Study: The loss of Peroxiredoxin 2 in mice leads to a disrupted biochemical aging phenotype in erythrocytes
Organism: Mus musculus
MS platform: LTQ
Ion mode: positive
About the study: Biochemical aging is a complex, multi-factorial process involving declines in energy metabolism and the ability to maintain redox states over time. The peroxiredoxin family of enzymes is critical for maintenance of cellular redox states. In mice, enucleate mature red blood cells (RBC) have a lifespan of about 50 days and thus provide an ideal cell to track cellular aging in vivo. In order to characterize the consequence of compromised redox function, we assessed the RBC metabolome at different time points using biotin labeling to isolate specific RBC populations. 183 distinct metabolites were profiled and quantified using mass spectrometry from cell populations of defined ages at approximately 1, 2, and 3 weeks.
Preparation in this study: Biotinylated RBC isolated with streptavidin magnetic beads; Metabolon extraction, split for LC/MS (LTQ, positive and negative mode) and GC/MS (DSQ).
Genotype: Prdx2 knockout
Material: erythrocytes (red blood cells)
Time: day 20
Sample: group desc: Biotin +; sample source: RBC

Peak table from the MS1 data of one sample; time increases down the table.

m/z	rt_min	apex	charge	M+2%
283.1	2.49	1.4e4	-	-
264.1	2.49	9.1e3	-	-
507.8	2.49	8.9e3	1	-
299.1	2.49	2.4e4	-	-
315.1	2.49	1.8e4	-	-
305.1	2.49	9.5e3	-	-
805.2	2.49	6.8e3	-	-
314.1	2.50	3.9e4	-	-
411.7	2.50	3.0e4	-	-
456.1	2.50	7.1e3	-	-
160.1	2.51	2.0e4	-	-
345.2	2.51	7.4e3	-	-
442.0	2.52	1.6e4	-	-
343.3	2.52	8.5e3	-	-
291.1	2.52	6.9e3	-	-
230.1	2.52	1.8e4	-	-
296.1	2.52	1.3e4	-	-
474.1	2.53	2.1e4	-	-
410.2	2.53	2.0e4	-	-
475.1	2.53	1.3e4	-	-
312.1	2.53	8.3e3	-	-
295.8	2.55	1.5e4	-	-
228.1	2.57	2.8e4	-	-
233.3	2.57	1.7e4	-	-
258.1	2.57	1.4e4	-	-
288.0	2.57	1.3e4	-	-
274.1	2.57	1.3e4	-	-
199.0	2.57	6.1e4	-	-
227.2	2.57	5.1e4	-	-
179.1	2.57	3.0e4	-	-
284.1	2.57	2.6e4	-	-
219.1	2.57	2.3e4	-	-
214.1	2.57	2.1e4	-	-
251.1	2.57	1.8e4	-	-
250.1	2.57	8.0e3	-	-
275.1	2.57	7.9e3	-	-
370.3	2.58	8.0e3	-	-
193.1	2.59	1.5e4	-	-
221.1	2.59	1.3e4	-	-
343.7	2.59	7.2e3	-	-
192.1	2.60	4.5e4	-	-
188.1	2.60	3.8e4	-	-
360.0	2.60	3.5e4	1	11
261.2	2.60	3.1e4	-	-
584.9	2.60	2.2e4	-	-
358.2	2.60	1.9e4	-	-
229.1	2.60	1.9e4	-	-
336.4	2.60	1.7e4	-	-
304.0	2.60	1.2e4	-	-
337.2	2.60	1.2e4	-	-
276.0	2.60	6.9e3	-	-
190.1	2.60	4.2e4	-	-
412.0	2.60	2.7e4	-	-
300.0	2.60	2.6e4	-	-
375.0	2.60	2.5e4	-	-
285.0	2.60	1.7e4	-	-
236.1	2.60	1.3e4	-	-
406.1	2.60	1.0e4	-	-
292.1	2.60	8.7e3	-	-
352.2	2.60	8.4e3	-	-
355.2	2.60	8.2e3	-	-
108.2	2.60	7.0e3	-	-
353.1	2.61	2.8e4	-	-
354.0	2.61	1.3e4	-	-
216.1	2.62	3.4e4	-	-
433.1	2.62	2.9e4	1	-
774.8	2.62	2.5e4	-	-
573.4	2.62	2.1e4	-	-
406.4	2.62	2.1e4	-	-
286.1	2.62	1.8e4	-	-
399.7	2.62	1.5e4	-	-
468.8	2.62	1.3e4	-	-
435.1	2.62	1.2e4	1	-
618.9	2.62	1.0e4	-	-
311.1	2.62	8.9e3	-	-
398.5	2.62	7.7e3	-	-
400.8	2.62	7.6e3	-	-
320.1	2.62	7.6e3	-	-
458.2	2.62	6.2e4	1	18
606.9	2.62	5.2e4	1	-
367.1	2.62	5.1e4	-	-
591.0	2.62	4.9e4	1	18
609.0	2.62	4.6e4	1	-
456.5	2.62	4.4e4	-	-
422.1	2.62	4.2e4	-	-
574.5	2.62	4.2e4	-	-
245.0	2.62	4.0e4	-	-
614.9	2.62	3.9e4	-	-
383.6	2.62	3.1e4	-	-
452.7	2.62	2.5e4	-	-
315.3	2.62	2.3e4	-	-
569.1	2.62	2.3e4	-	-
423.1	2.62	2.1e4	1	-
319.0	2.62	2.1e4	-	-
595.4	2.62	1.7e4	1	-
576.8	2.62	1.6e4	-	-
413.3	2.62	1.5e4	-	-
600.7	2.62	1.5e4	-	-
610.9	2.62	1.5e4	-	-
604.0	2.62	1.4e4	-	-
429.0	2.62	1.4e4	-	-
613.9	2.62	1.2e4	-	-
641.2	2.62	1.0e4	-	-
612.0	2.62	9.8e3	1	-
471.0	2.62	9.1e3	-	-
567.3	2.62	8.0e3	-	-
463.0	2.62	7.5e3	-	-
566.0	2.62	6.9e3	-	-
605.9	2.63	5.7e4	-	-
223.1	2.63	3.8e4	-	-
453.4	2.63	3.5e4	1	-
383.1	2.63	3.3e4	-	-
244.1	2.63	2.6e4	-	-
774.1	2.63	2.2e4	-	-
412.8	2.63	2.1e4	-	-
431.2	2.63	2.0e4	1	-
407.3	2.63	1.9e4	-	-
281.1	2.63	1.8e4	-	-
439.1	2.63	1.5e4	-	-
575.2	2.63	1.4e4	-	-
409.4	2.63	1.4e4	-	-
289.1	2.63	1.3e4	-	-
253.2	2.63	1.1e4	-	-
421.1	2.63	9.6e3	-	-
452.0	2.63	9.4e3	-	-
583.5	2.63	7.9e3	-	-
642.0	2.63	7.3e3	1	-
618.1	2.63	6.8e3	-	-
316.0	2.64	5.0e4	1	28
301.9	2.64	3.4e4	1	-
287.0	2.64	1.7e4	-	-
428.1	2.64	9.7e3	-	-
132.2	2.65	1.6e4	-	-
101.2	2.65	1.5e4	-	-
140.2	2.65	1.5e4	-	-
401.3	2.65	1.2e4	-	-
257.1	2.65	9.7e3	-	-
243.1	2.65	8.3e3	-	-
375.0	2.65	6.9e3	-	-
411.2	2.66	3.3e4	-	-
146.1	2.66	1.7e4	-	-
237.1	2.66	7.5e3	-	-
192.1	2.66	2.1e4	-	-
410.2	2.66	1.4e4	-	-
268.1	2.67	2.6e4	-	-
327.2	2.67	7.0e3	-	-
158.2	2.68	1.9e4	-	-
295.1	2.68	1.6e4	-	-
161.0	2.68	2.1e4	-	-
176.1	2.68	2.0e4	-	-
162.0	2.68	2.0e4	-	-
241.1	2.68	1.1e4	-	-
349.2	2.68	7.5e3	-	-
173.0	2.69	4.4e4	-	-
358.2	2.69	4.1e4	1	-
258.0	2.69	2.4e4	-	-
357.2	2.69	1.7e4	-	-
359.1	2.69	9.1e3	-	-
394.4	2.70	4.7e4	-	-
411.0	2.70	3.1e4	-	-
326.3	2.70	1.3e4	-	-
121.1	2.71	3.1e4	-	-
122.2	2.71	8.2e3	-	-
346.1	2.71	8.1e3	-	-
180.2	2.71	6.1e4	-	-
209.2	2.71	5.0e4	-	-
198.0	2.71	4.5e4	-	-
219.1	2.71	1.9e4	-	-
156.1	2.72	2.9e4	-	-
653.9	2.72	2.3e4	1	-
303.4	2.72	1.0e4	-	-
154.2	2.73	1.5e4	-	-
335.4	2.73	1.4e4	-	-
332.0	2.73	1.1e4	-	-
345.0	2.73	9.7e3	-	-
374.1	2.73	8.0e3	-	-
293.2	2.73	7.6e3	-	-
397.2	2.73	4.5e4	-	-
222.0	2.73	3.9e4	-	-
851.5	2.73	3.0e4	1	-
385.9	2.73	2.6e4	-	-
479.7	2.73	1.9e4	-	-
365.3	2.73	1.9e4	-	-
415.0	2.73	1.6e4	-	-
368.8	2.73	1.6e4	-	-
307.9	2.73	1.5e4	-	-
370.1	2.73	1.2e4	-	-
388.0	2.73	8.4e3	-	-
379.9	2.73	7.5e3	-	-
472.3	2.73	7.1e3	-	-
807.4	2.73	6.9e3	-	-
477.8	2.74	4.3e4	1	-
259.8	2.74	3.8e4	1	-
305.9	2.74	3.2e4	-	-
661.7	2.74	2.9e4	-	-
853.7	2.74	2.8e4	1	-
384.0	2.74	2.5e4	-	-
849.6	2.74	2.3e4	-	-
415.3	2.74	2.1e4	-	-
261.9	2.74	2.1e4	-	-
